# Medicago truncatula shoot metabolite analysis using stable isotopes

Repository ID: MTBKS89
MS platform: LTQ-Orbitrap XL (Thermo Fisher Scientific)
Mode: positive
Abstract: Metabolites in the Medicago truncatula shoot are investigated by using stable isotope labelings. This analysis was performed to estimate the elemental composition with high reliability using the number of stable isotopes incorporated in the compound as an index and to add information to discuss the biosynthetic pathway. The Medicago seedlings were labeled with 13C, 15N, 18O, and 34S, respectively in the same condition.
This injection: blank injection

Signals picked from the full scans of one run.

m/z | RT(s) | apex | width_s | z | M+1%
235.154 | 1624 | 1.5e4 | 31 | - | -
101.096 | 1624 | 8.9e3 | 168 | - | -
832.241 | 1626 | 1.8e4 | 773 | - | -
567.028 | 1626 | 1.8e4 | 9 | - | -
339.142 | 1626 | 9.4e3 | 59 | - | -
394.207 | 1629 | 1.2e4 | 29 | - | -
354.285 | 1629 | 9.2e3 | 31 | - | -
289.043 | 1631 | 1.9e4 | 155 | - | -
167.107 | 1631 | 1.2e4 | 363 | - | -
276.175 | 1636 | 1.7e4 | 1064 | - | -
326.254 | 1638 | 2.7e4 | 24 | - | -
596.713 | 1638 | 1.7e4 | 10 | - | -
260.089 | 1638 | 1.1e4 | 208 | - | -
100.510 | 1638 | 1.1e4 | 79 | - | -
251.126 | 1643 | 1.6e4 | 36 | - | -
262.159 | 1648 | 1.9e4 | 1155 | - | -
145.122 | 1648 | 1.5e4 | 12 | - | -
133.086 | 1650 | 2.1e4 | 12 | - | -
238.201 | 1650 | 9.9e3 | 50 | - | -
188.629 | 1650 | 8.8e3 | 43 | - | -
200.316 | 1653 | 1.3e4 | 55 | - | -
287.149 | 1653 | 1.3e4 | 81 | - | -
345.282 | 1653 | 9.6e3 | 65 | - | -
304.176 | 1655 | 2.7e4 | 361 | - | -
288.181 | 1655 | 2.4e4 | 158 | - | -
262.165 | 1660 | 3.4e4 | 34 | - | -
198.149 | 1660 | 2.6e4 | 7 | - | -
246.128 | 1660 | 1.0e4 | 146 | - | -
319.225 | 1660 | 9.0e3 | 82 | - | -
238.159 | 1662 | 3.5e4 | 2006 | 1 | 19
237.149 | 1662 | 1.1e4 | 43 | - | -
267.120 | 1664 | 2.4e4 | 29 | - | -
309.227 | 1664 | 9.2e3 | 24 | - | -
227.128 | 1667 | 2.6e4 | 91 | - | -
195.138 | 1667 | 1.0e4 | 79 | - | -
226.159 | 1669 | 1.3e4 | 193 | - | -
272.186 | 1672 | 1.4e4 | 82 | - | -
129.127 | 1672 | 1.3e4 | 43 | - | -
235.154 | 1672 | 8.8e3 | 27 | - | -
244.154 | 1679 | 1.4e4 | 54 | - | -
360.202 | 1686 | 1.5e4 | 58 | - | -
252.189 | 1689 | 1.0e4 | 25 | - | -
268.212 | 1691 | 2.2e4 | 15 | - | -
278.160 | 1691 | 9.3e3 | 100 | - | -
200.316 | 1694 | 1.3e4 | 47 | - | -
134.992 | 1694 | 9.5e3 | 15 | - | -
315.181 | 1694 | 9.2e3 | 39 | - | -
853.564 | 1694 | 8.9e3 | 22 | - | -
257.157 | 1696 | 1.0e4 | 183 | - | -
353.193 | 1699 | 1.2e4 | 43 | - | -
239.126 | 1704 | 1.8e4 | 19 | - | -
262.201 | 1706 | 1.9e4 | 22 | - | -
276.181 | 1706 | 1.8e4 | 43 | - | -
316.176 | 1709 | 1.1e4 | 128 | - | -
388.233 | 1709 | 9.1e3 | 12 | - | -
332.207 | 1711 | 3.6e4 | 122 | - | -
304.212 | 1711 | 2.9e4 | 29 | - | -
434.294 | 1711 | 1.7e4 | 87 | - | -
238.201 | 1711 | 1.4e4 | 58 | - | -
432.278 | 1711 | 1.4e4 | 14 | - | -
406.280 | 1711 | 1.4e4 | 38 | - | -
342.301 | 1711 | 1.2e4 | 117 | - | -
422.275 | 1711 | 1.1e4 | 63 | - | -
450.289 | 1711 | 1.0e4 | 40 | - | -
424.254 | 1711 | 1.0e4 | 90 | - | -
286.201 | 1711 | 9.6e3 | 33 | - | -
464.286 | 1711 | 9.4e3 | 15 | - | -
406.335 | 1711 | 9.3e3 | 31 | - | -
330.228 | 1713 | 1.2e4 | 87 | - | -
472.258 | 1716 | 1.5e4 | 335 | - | -
413.241 | 1716 | 1.5e4 | 14 | - | -
200.314 | 1716 | 1.2e4 | 26 | - | -
376.270 | 1720 | 1.1e4 | 41 | - | -
320.243 | 1720 | 9.6e3 | 24 | - | -
259.154 | 1720 | 9.4e3 | 80 | - | -
311.233 | 1723 | 1.7e4 | 24 | - | -
296.147 | 1725 | 1.0e4 | 501 | - | -
272.151 | 1725 | 9.8e3 | 211 | - | -
366.249 | 1725 | 9.1e3 | 39 | - | -
188.632 | 1728 | 9.1e3 | 92 | - | -
241.144 | 1734 | 1.2e4 | 149 | - | -
454.247 | 1734 | 1.0e4 | 288 | - | -
121.034 | 1737 | 9.7e3 | 12 | - | -
104.030 | 1739 | 1.3e4 | 102 | - | -
201.131 | 1744 | 9.0e3 | 90 | - | -
348.202 | 1747 | 2.7e4 | 105 | - | -
320.171 | 1747 | 1.3e4 | 24 | - | -
577.093 | 1749 | 9.3e3 | 15 | - | -
212.165 | 1749 | 8.9e3 | 10 | - | -
200.314 | 1752 | 1.4e4 | 132 | - | -
239.128 | 1752 | 1.4e4 | 57 | - | -
306.222 | 1752 | 1.2e4 | 149 | - | -
341.197 | 1752 | 1.0e4 | 61 | - | -
256.154 | 1752 | 9.1e3 | 141 | - | -
371.225 | 1754 | 2.9e4 | 307 | - | -
273.168 | 1757 | 3.1e4 | 199 | - | -
359.207 | 1759 | 9.6e3 | 56 | - | -
404.265 | 1764 | 2.4e4 | 63 | - | -
301.162 | 1766 | 1.4e4 | 27 | - | -
253.142 | 1766 | 1.3e4 | 95 | - | -
